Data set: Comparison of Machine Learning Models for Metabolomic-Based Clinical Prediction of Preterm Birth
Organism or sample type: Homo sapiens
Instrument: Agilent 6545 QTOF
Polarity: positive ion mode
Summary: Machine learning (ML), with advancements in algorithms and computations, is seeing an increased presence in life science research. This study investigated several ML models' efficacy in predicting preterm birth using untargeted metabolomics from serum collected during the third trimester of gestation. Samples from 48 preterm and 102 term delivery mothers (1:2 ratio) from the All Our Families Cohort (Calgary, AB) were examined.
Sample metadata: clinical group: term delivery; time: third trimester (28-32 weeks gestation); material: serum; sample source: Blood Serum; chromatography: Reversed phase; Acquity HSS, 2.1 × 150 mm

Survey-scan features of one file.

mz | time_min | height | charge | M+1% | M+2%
371.181 | 12.05 | 4.8e2 | - | - | -
533.380 | 12.06 | 6.1e2 | - | - | -
537.340 | 12.06 | 5.2e2 | - | - | -
485.111 | 12.07 | 1.5e3 | 1 | 34 | -
507.292 | 12.07 | 5.4e2 | - | - | -
101.071 | 12.14 | 4.9e2 | - | - | -
124.087 | 12.17 | 1.2e3 | - | - | -
118.123 | 12.18 | 9.0e2 | - | - | -
105.953 | 12.18 | 1.1e3 | - | - | -
329.246 | 12.20 | 1.8e3 | - | - | -
373.210 | 12.21 | 1.6e3 | 1 | 28 | -
441.202 | 12.21 | 1.6e3 | 1 | 25 | 27
123.092 | 12.22 | 1.2e3 | - | - | -
333.275 | 12.22 | 5.7e2 | - | - | -
314.268 | 12.23 | 2.9e3 | 1 | 22 | -
311.150 | 12.26 | 1.7e3 | 1 | 20 | 36
379.137 | 12.26 | 6.7e2 | - | - | -
525.349 | 12.28 | 8.1e2 | 2 | 54 | -
115.964 | 12.29 | 8.7e2 | - | - | -
98.962 | 12.31 | 3.3e3 | - | - | -
243.884 | 12.31 | 9.0e2 | - | - | -
126.967 | 12.31 | 7.6e2 | - | - | -
100.957 | 12.32 | 1.3e3 | - | - | -
520.580 | 12.32 | 8.1e2 | - | - | -
85.941 | 12.32 | 6.7e2 | - | - | -
111.020 | 12.33 | 8.5e2 | - | - | -
429.153 | 12.35 | 1.2e3 | - | - | -
305.247 | 12.36 | 3.5e3 | 1 | 20 | -
140.069 | 12.36 | 8.9e2 | - | - | -
349.210 | 12.37 | 1.5e3 | - | - | -
365.160 | 12.37 | 8.5e2 | - | - | -
417.198 | 12.37 | 6.7e2 | - | - | -
274.273 | 12.37 | 4.8e2 | - | - | -
508.580 | 12.39 | 7.9e2 | - | - | -
101.964 | 12.40 | 5.5e2 | - | - | -
99.969 | 12.40 | 1.6e3 | - | - | -
381.203 | 12.40 | 1.3e3 | 1 | 25 | 41
576.330 | 12.40 | 4.8e2 | - | - | -
114.956 | 12.41 | 6.4e2 | - | - | -
282.278 | 12.42 | 7.6e2 | - | - | -
